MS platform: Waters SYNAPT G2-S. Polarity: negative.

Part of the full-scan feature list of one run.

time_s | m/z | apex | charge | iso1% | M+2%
36 | 178.887 | 7.4e4 | - | - | -
36 | 155.882 | 5.2e3 | - | - | -
36 | 157.880 | 3.9e3 | - | - | -
36 | 57.987 | 3.2e3 | - | - | -
36 | 159.876 | 1.1e3 | - | - | -
39 | 187.103 | 7.8e2 | - | - | -
39 | 187.942 | 5.5e2 | - | - | -
42 | 130.976 | 1.7e3 | - | - | -
42 | 138.029 | 1.2e3 | - | - | -
45 | 325.178 | 2.7e4 | - | - | -
45 | 265.148 | 1.4e4 | 1 | 14 | 4
45 | 321.204 | 1.3e3 | 1 | 14 | -
45 | 187.048 | 6.5e2 | - | - | -
45 | 395.232 | 5.0e2 | - | - | -
45 | 313.162 | 4.6e2 | - | - | -
48 | 390.226 | 9.6e4 | 1 | 18 | -
48 | 431.165 | 3.1e3 | - | - | -
48 | 207.144 | 2.7e3 | - | - | -
48 | 297.149 | 1.8e3 | 1 | 22 | -
48 | 323.180 | 1.5e3 | - | - | -
48 | 195.145 | 7.0e2 | - | - | -
48 | 281.138 | 6.2e2 | - | - | -
48 | 239.130 | 5.1e2 | - | - | -
51 | 174.964 | 8.1e3 | - | - | -
51 | 311.165 | 6.7e3 | - | - | -
51 | 388.141 | 2.0e3 | - | - | -
51 | 189.015 | 1.5e3 | - | - | -
51 | 279.161 | 1.4e3 | - | - | -
51 | 132.877 | 1.2e3 | - | - | -
51 | 164.936 | 6.1e2 | - | - | -
54 | 421.209 | 1.6e4 | - | - | -
54 | 353.189 | 1.1e3 | - | - | -
54 | 397.211 | 5.2e2 | - | - | -
54 | 166.933 | 4.8e2 | - | - | -
57 | 322.216 | 1.4e4 | - | - | -
57 | 134.875 | 1.2e3 | - | - | -
57 | 233.157 | 8.7e2 | - | - | -
62 | 224.807 | 8.1e2 | - | - | -
62 | 249.808 | 6.4e2 | - | - | -
62 | 136.872 | 5.1e2 | - | - | -
68 | 247.810 | 1.4e3 | - | - | -
74 | 473.260 | 2.8e3 | - | - | -
80 | 966.576 | 4.7e2 | - | - | -
94 | 655.374 | 2.5e3 | - | - | -
100 | 226.804 | 5.7e2 | - | - | -
103 | 168.997 | 1.1e3 | - | - | -
109 | 837.411 | 1.3e3 | - | - | -
115 | 146.971 | 2.6e3 | - | - | -
129 | 262.074 | 5.3e2 | - | - | -
129 | 225.018 | 5.2e2 | - | - | -
141 | 736.424 | 9.4e2 | 1 | 46 | 22
144 | 327.248 | 4.9e2 | - | - | -
152 | 921.253 | 6.8e3 | - | - | -
152 | 283.263 | 5.8e3 | 1 | 19 | -
152 | 255.233 | 3.2e3 | 1 | 18 | -
152 | 248.961 | 3.0e3 | - | - | -
152 | 281.247 | 2.0e3 | 1 | 20 | -
152 | 946.269 | 1.3e3 | - | - | -
152 | 297.240 | 1.3e3 | 1 | 17 | -
152 | 299.256 | 1.2e3 | - | - | -
152 | 236.108 | 1.2e3 | - | - | -
152 | 225.002 | 1.1e3 | - | - | -
152 | 62.000 | 1.1e3 | - | - | -
152 | 154.982 | 1.0e3 | - | - | -
152 | 271.227 | 1.0e3 | - | - | -
152 | 204.975 | 9.1e2 | - | - | -
152 | 174.009 | 8.9e2 | - | - | -
152 | 253.218 | 7.8e2 | - | - | -
152 | 279.231 | 7.5e2 | - | - | -
152 | 197.969 | 7.0e2 | - | - | -
152 | 269.211 | 6.1e2 | - | - | -
152 | 167.115 | 5.8e2 | - | - | -
152 | 201.043 | 5.8e2 | - | - | -
152 | 295.224 | 5.8e2 | - | - | -
152 | 152.986 | 5.6e2 | - | - | -
152 | 281.174 | 5.4e2 | - | - | -
152 | 211.102 | 5.3e2 | - | - | -
152 | 194.053 | 4.7e2 | - | - | -
155 | 221.158 | 6.3e2 | - | - | -
155 | 243.970 | 5.8e2 | - | - | -
178 | 171.954 | 6.7e2 | - | - | -
196 | 737.431 | 5.3e2 | - | - | -
202 | 714.425 | 7.2e2 | - | - | -
202 | 202.000 | 5.0e2 | - | - | -
202 | 230.101 | 4.9e2 | - | - | -
207 | 356.153 | 1.1e3 | - | - | -
207 | 118.935 | 6.4e2 | - | - | -
210 | 355.277 | 3.0e3 | - | - | -
210 | 312.168 | 1.3e3 | - | - | -
210 | 307.191 | 5.8e2 | - | - | -
213 | 339.193 | 3.1e4 | 1 | 20 | 5
213 | 326.182 | 4.9e3 | - | - | -
213 | 327.178 | 1.2e3 | - | - | -
213 | 381.163 | 7.1e2 | - | - | -
213 | 379.145 | 4.8e2 | - | - | -
216 | 939.565 | 1.2e3 | - | - | -
216 | 407.174 | 1.2e3 | - | - | -
216 | 264.161 | 7.9e2 | - | - | -
219 | 100.945 | 2.4e3 | - | - | -
219 | 288.138 | 2.1e3 | - | - | -
219 | 99.937 | 2.0e3 | - | - | -
219 | 321.206 | 9.5e2 | 1 | 25 | -
219 | 337.199 | 7.5e2 | - | - | -
222 | 939.565 | 1.2e3 | 1 | 58 | -
222 | 353.205 | 8.2e2 | 1 | 30 | -
222 | 381.235 | 5.6e2 | - | - | -
225 | 115.932 | 3.1e3 | - | - | -
225 | 1063.557 | 9.9e2 | 1 | 84 | 32
225 | 412.177 | 5.3e2 | - | - | -
228 | 383.179 | 1.0e4 | 1 | 28 | 8
228 | 501.290 | 4.4e3 | 1 | 28 | -
228 | 235.104 | 1.4e3 | - | - | -
228 | 393.160 | 1.1e3 | - | - | -
228 | 473.263 | 5.6e2 | - | - | -
228 | 491.319 | 5.4e2 | - | - | -
228 | 116.932 | 5.4e2 | - | - | -
228 | 367.221 | 5.3e2 | 1 | 38 | -
228 | 351.244 | 5.3e2 | - | - | -
228 | 307.154 | 5.2e2 | - | - | -
228 | 515.304 | 5.0e2 | - | - | -
228 | 491.334 | 4.7e2 | - | - | -
228 | 468.199 | 4.6e2 | - | - | -
231 | 139.017 | 1.7e3 | - | - | -
231 | 985.522 | 1.1e3 | - | - | -
236 | 158.984 | 3.2e3 | 1 | 17 | -
239 | 839.419 | 4.6e2 | - | - | -
242 | 355.150 | 3.1e3 | - | - | -
245 | 913.510 | 1.1e4 | - | - | -
245 | 915.523 | 3.9e3 | - | - | -
245 | 465.285 | 1.3e3 | 1 | 39 | -
245 | 221.089 | 7.4e2 | - | - | -
245 | 505.310 | 6.8e2 | - | - | -
245 | 962.568 | 4.7e2 | - | - | -
248 | 838.418 | 1.4e3 | - | - | -
248 | 382.168 | 4.7e2 | - | - | -
254 | 611.273 | 5.8e2 | - | - | -
271 | 737.434 | 5.3e2 | 1 | 42 | -
274 | 219.180 | 5.2e2 | - | - | -
274 | 241.148 | 4.5e2 | - | - | -
277 | 242.179 | 1.1e3 | - | - | -
280 | 283.264 | 1.3e4 | 1 | 19 | -
280 | 293.176 | 7.1e3 | 1 | 19 | -
280 | 155.884 | 4.4e3 | - | - | -
280 | 248.964 | 4.3e3 | - | - | -
280 | 157.881 | 3.9e3 | - | - | -
280 | 281.248 | 3.7e3 | 1 | 17 | -
280 | 112.997 | 3.6e3 | - | - | -
280 | 255.236 | 3.3e3 | 1 | 17 | -
280 | 154.983 | 2.3e3 | - | - | -
280 | 309.169 | 2.2e3 | 1 | 16 | -
280 | 309.143 | 1.2e3 | - | - | -
280 | 89.036 | 1.2e3 | - | - | -
280 | 134.876 | 1.2e3 | - | - | -
280 | 379.259 | 1.2e3 | 1 | 29 | -
280 | 491.339 | 1.2e3 | - | - | -
280 | 236.109 | 1.1e3 | - | - | -
280 | 271.229 | 1.1e3 | - | - | -
280 | 132.878 | 1.1e3 | - | - | -
280 | 204.977 | 9.9e2 | - | - | -
280 | 658.358 | 9.7e2 | 1 | 55 | 35
280 | 137.035 | 9.2e2 | - | - | -
280 | 197.970 | 8.5e2 | - | - | -
280 | 253.220 | 8.3e2 | - | - | -
280 | 159.879 | 8.2e2 | - | - | -
280 | 279.234 | 8.2e2 | - | - | -
280 | 409.299 | 7.9e2 | - | - | -
280 | 221.159 | 7.7e2 | - | - | -
280 | 196.032 | 7.6e2 | - | - | -
280 | 369.293 | 7.6e2 | - | - | -
280 | 294.949 | 7.3e2 | - | - | -
280 | 224.808 | 6.8e2 | - | - | -
280 | 152.988 | 6.6e2 | - | - | -
280 | 211.103 | 6.6e2 | - | - | -
280 | 497.312 | 6.6e2 | - | - | -
280 | 295.227 | 6.2e2 | - | - | -
280 | 269.214 | 6.0e2 | - | - | -
280 | 397.321 | 6.0e2 | - | - | -
280 | 313.235 | 5.7e2 | - | - | -
280 | 544.286 | 5.6e2 | - | - | -
280 | 269.250 | 5.6e2 | - | - | -
280 | 131.023 | 5.5e2 | - | - | -
280 | 335.219 | 5.5e2 | - | - | -
280 | 180.122 | 5.4e2 | - | - | -
280 | 103.988 | 5.4e2 | - | - | -
280 | 226.806 | 5.3e2 | - | - | -
280 | 291.160 | 5.2e2 | - | - | -
280 | 616.316 | 5.1e2 | 1 | 56 | -
280 | 361.158 | 5.1e2 | - | - | -
280 | 377.263 | 5.1e2 | - | - | -
280 | 167.116 | 5.0e2 | - | - | -
280 | 220.152 | 5.0e2 | - | - | -
280 | 310.146 | 4.9e2 | - | - | -
280 | 479.355 | 4.7e2 | - | - | -
280 | 180.981 | 4.6e2 | - | - | -
280 | 274.982 | 4.6e2 | - | - | -
280 | 569.308 | 4.6e2 | - | - | -
283 | 166.107 | 7.5e2 | - | - | -
294 | 274.088 | 9.4e2 | - | - | -
297 | 969.534 | 5.8e3 | 1 | 60 | 54
297 | 740.441 | 7.5e2 | - | - | -
297 | 242.946 | 4.9e2 | - | - | -
300 | 788.917 | 5.0e2 | - | - | -
300 | 962.568 | 4.7e2 | - | - | -
306 | 736.429 | 8.2e2 | - | - | -
306 | 180.038 | 6.9e2 | - | - | -
306 | 839.420 | 5.2e2 | - | - | -
309 | 723.453 | 8.3e2 | 1 | 53 | -
318 | 805.349 | 5.0e2 | - | - | -
323 | 966.582 | 6.4e2 | - | - | -
329 | 940.569 | 7.3e2 | 1 | 72 | -
338 | 289.140 | 6.3e2 | - | - | -
341 | 1117.599 | 1.6e3 | 1 | 86 | -
341 | 939.566 | 1.1e3 | - | - | -
341 | 1064.560 | 6.0e2 | - | - | -
352 | 805.351 | 5.4e2 | 1 | 36 | -
355 | 611.276 | 5.8e2 | - | - | -
355 | 737.431 | 4.6e2 | - | - | -
358 | 174.010 | 6.6e2 | - | - | -
361 | 96.971 | 6.9e2 | - | - | -
364 | 1063.557 | 9.4e2 | - | - | -
373 | 137.045 | 5.6e2 | - | - | -
376 | 116.939 | 9.6e2 | - | - | -
376 | 203.066 | 5.3e2 | - | - | -
384 | 750.476 | 2.0e3 | 1 | 53 | -
384 | 428.240 | 1.7e3 | - | - | -
393 | 941.566 | 5.7e2 | - | - | -
396 | 1189.650 | 1.8e3 | 1 | 80 | 34
396 | 713.426 | 1.8e3 | - | - | -
396 | 260.037 | 6.2e2 | 1 | 27 | -
396 | 961.524 | 5.3e2 | - | - | -
396 | 915.525 | 5.1e2 | - | - | -
399 | 776.488 | 1.3e3 | 1 | 47 | -
405 | 207.145 | 5.1e2 | - | - | -
409 | 341.199 | 7.9e2 | - | - | -
416 | 271.229 | 4.7e2 | - | - | -
419 | 852.511 | 7.2e2 | - | - | -
425 | 802.502 | 1.3e3 | 1 | 50 | -
428 | 465.285 | 8.9e2 | - | - | -
428 | 714.428 | 8.1e2 | - | - | -
434 | 949.594 | 6.4e2 | - | - | -
438 | 213.020 | 1.0e3 | - | - | -
438 | 791.432 | 5.4e2 | - | - | -
444 | 962.571 | 5.3e2 | - | - | -
451 | 715.424 | 9.2e2 | - | - | -
470 | 355.212 | 2.1e3 | 1 | 30 | -
470 | 130.999 | 1.3e3 | - | - | -
470 | 939.729 | 1.1e3 | - | - | -
470 | 180.917 | 1.0e3 | - | - | -
470 | 714.551 | 7.8e2 | - | - | -
470 | 321.262 | 6.7e2 | - | - | -
470 | 219.218 | 5.3e2 | - | - | -
470 | 295.000 | 4.9e2 | - | - | -
473 | 340.256 | 3.4e3 | - | - | -
473 | 283.312 | 1.5e3 | - | - | -
473 | 139.041 | 1.4e3 | - | - | -
473 | 309.223 | 1.2e3 | 1 | 22 | -
473 | 297.203 | 1.0e3 | - | - | -
473 | 274.136 | 8.6e2 | 1 | 24 | -
473 | 1063.741 | 7.6e2 | - | - | -
473 | 89.052 | 7.5e2 | - | - | -
473 | 791.569 | 5.4e2 | - | - | -
473 | 166.136 | 5.0e2 | - | - | -
473 | 337.257 | 5.0e2 | - | - | -
473 | 137.069 | 4.8e2 | - | - | -
473 | 271.276 | 4.7e2 | - | - | -
476 | 265.195 | 5.1e3 | - | - | -
476 | 249.006 | 1.5e3 | - | - | -
476 | 116.959 | 1.1e3 | - | - | -
476 | 213.057 | 9.6e2 | - | - | -
476 | 407.245 | 7.7e2 | - | - | -
476 | 96.988 | 6.6e2 | - | - | -
476 | 132.901 | 5.9e2 | - | - | -
476 | 949.758 | 5.5e2 | 1 | 52 | -
476 | 966.748 | 5.0e2 | - | - | -
476 | 236.150 | 4.8e2 | - | - | -
480 | 393.228 | 6.9e2 | - | - | -
480 | 740.568 | 6.9e2 | 1 | 58 | -
480 | 353.268 | 5.4e2 | 1 | 29 | -
480 | 381.228 | 5.4e2 | - | - | -
480 | 221.126 | 5.0e2 | - | - | -
483 | 174.994 | 6.5e3 | - | - | -
483 | 715.548 | 6.3e2 | 1 | 36 | -
483 | 225.043 | 5.8e2 | - | - | -
483 | 940.730 | 5.7e2 | - | - | -
483 | 160.013 | 4.7e2 | - | - | -
486 | 339.253 | 1.6e4 | - | - | -
486 | 311.219 | 4.4e3 | - | - | -
486 | 383.245 | 2.2e3 | - | - | -
486 | 99.955 | 1.9e3 | - | - | -
486 | 465.365 | 8.0e2 | - | - | -
486 | 327.235 | 8.0e2 | - | - | -
486 | 281.296 | 7.4e2 | 1 | 20 | -
486 | 289.191 | 6.4e2 | - | - | -
486 | 196.065 | 6.1e2 | - | - | -
486 | 134.899 | 5.8e2 | - | - | -
486 | 247.855 | 5.7e2 | - | - | -
486 | 174.040 | 5.5e2 | - | - | -
486 | 611.382 | 4.7e2 | 1 | 58 | -
486 | 805.488 | 4.6e2 | - | - | -
489 | 255.279 | 1.2e3 | - | - | -
489 | 294.230 | 6.4e2 | - | - | -
489 | 502.381 | 5.5e2 | - | - | -
489 | 264.207 | 5.4e2 | - | - | -
489 | 155.010 | 5.4e2 | - | - | -
489 | 137.058 | 5.1e2 | - | - | -
489 | 737.558 | 5.0e2 | - | - | -
499 | 1173.798 | 4.0e4 | 1 | 75 | -
499 | 311.203 | 4.4e3 | - | - | -
499 | 157.900 | 1.5e3 | - | - | -
499 | 309.207 | 1.4e3 | - | - | -
499 | 327.217 | 8.1e2 | - | - | -
499 | 242.209 | 7.5e2 | - | - | -
499 | 137.051 | 7.4e2 | - | - | -
499 | 381.210 | 6.1e2 | - | - | -
502 | 339.234 | 1.7e4 | 1 | 20 | -
502 | 174.985 | 6.3e3 | - | - | -
502 | 778.598 | 3.7e3 | 1 | 45 | 16
502 | 326.223 | 3.3e3 | - | - | -
502 | 116.954 | 8.8e2 | - | - | -
502 | 247.842 | 4.9e2 | - | - | -
502 | 297.277 | 4.7e2 | - | - | -
502 | 748.568 | 4.6e2 | - | - | -
505 | 115.946 | 2.8e3 | - | - | -
505 | 288.174 | 2.3e3 | - | - | -
505 | 383.226 | 2.2e3 | - | - | -
505 | 355.193 | 2.1e3 | - | - | -
505 | 283.298 | 1.6e3 | 1 | 20 | -
505 | 718.576 | 7.8e2 | - | - | -
505 | 321.245 | 6.5e2 | - | - | -
505 | 96.984 | 6.0e2 | - | - | -
505 | 236.137 | 5.3e2 | - | - | -
508 | 293.212 | 3.5e3 | 1 | 21 | 6
508 | 139.034 | 1.7e3 | - | - | -
508 | 99.950 | 1.5e3 | - | - | -
508 | 297.187 | 8.6e2 | 1 | 26 | -
508 | 309.180 | 7.5e2 | - | - | -
508 | 407.223 | 7.5e2 | 1 | 27 | -
508 | 941.679 | 5.1e2 | 1 | 65 | -
511 | 1171.783 | 1.6e3 | 1 | 101 | -
511 | 274.121 | 1.1e3 | - | - | -
511 | 337.240 | 6.0e2 | - | - | -
511 | 611.349 | 5.4e2 | - | - | -
511 | 174.031 | 5.0e2 | - | - | -
511 | 353.236 | 5.0e2 | - | - | -
511 | 221.116 | 4.7e2 | - | - | -
511 | 138.047 | 4.7e2 | - | - | -
515 | 312.206 | 8.6e2 | - | - | -
515 | 1063.687 | 7.4e2 | - | - | -
515 | 715.511 | 6.4e2 | 1 | 47 | -
515 | 289.176 | 5.7e2 | - | - | -
515 | 260.068 | 5.7e2 | - | - | -
515 | 134.892 | 5.5e2 | - | - | -
515 | 155.002 | 5.0e2 | - | - | -
515 | 264.194 | 5.0e2 | - | - | -
515 | 57.996 | 4.7e2 | - | - | -
515 | 805.448 | 4.6e2 | - | - | -
518 | 837.518 | 1.9e3 | 1 | 55 | 21
518 | 100.957 | 1.8e3 | - | - | -
518 | 806.620 | 8.7e2 | - | - | -
518 | 465.341 | 8.1e2 | - | - | -
518 | 949.709 | 6.8e2 | 1 | 57 | -
518 | 89.047 | 6.1e2 | - | - | -
518 | 307.191 | 4.6e2 | - | - | -
528 | 265.198 | 5.1e3 | - | - | -
528 | 501.384 | 1.8e3 | - | - | -
528 | 178.922 | 1.5e3 | - | - | -
528 | 169.029 | 8.1e2 | - | - | -
528 | 321.267 | 7.3e2 | 1 | 28 | -
528 | 295.005 | 5.5e2 | - | - | -
528 | 279.214 | 5.4e2 | - | - | -
531 | 174.997 | 6.1e3 | - | - | -
531 | 115.954 | 2.8e3 | - | - | -
531 | 837.573 | 2.0e3 | 1 | 58 | 20
531 | 713.559 | 1.6e3 | - | - | -
531 | 157.911 | 1.6e3 | - | - | -
531 | 736.566 | 9.0e2 | - | - | -
531 | 393.234 | 6.5e2 | - | - | -
531 | 225.046 | 6.4e2 | - | - | -
531 | 235.148 | 6.4e2 | - | - | -
531 | 381.236 | 6.2e2 | - | - | -
531 | 89.053 | 5.7e2 | - | - | -
531 | 236.152 | 5.2e2 | - | - | -
531 | 353.273 | 5.2e2 | 1 | 37 | -
534 | 311.224 | 4.7e3 | 1 | 20 | 11
534 | 293.232 | 3.8e3 | - | - | -
534 | 288.193 | 2.2e3 | - | - | -
534 | 854.686 | 9.3e2 | - | - | -
534 | 309.201 | 7.2e2 | - | - | -
534 | 715.558 | 6.2e2 | - | - | -
534 | 940.745 | 6.0e2 | - | - | -
534 | 160.016 | 4.8e2 | - | - | -
534 | 180.072 | 4.6e2 | - | - | -
537 | 339.258 | 1.6e4 | 1 | 20 | 6
537 | 355.217 | 2.2e3 | - | - | -
537 | 99.956 | 1.4e3 | - | - | -
537 | 830.685 | 8.4e2 | 1 | 47 | -
537 | 407.250 | 8.1e2 | 1 | 26 | -
537 | 723.588 | 6.8e2 | 1 | 47 | -
537 | 247.858 | 5.3e2 | - | - | -
537 | 1064.759 | 5.2e2 | 1 | 53 | -
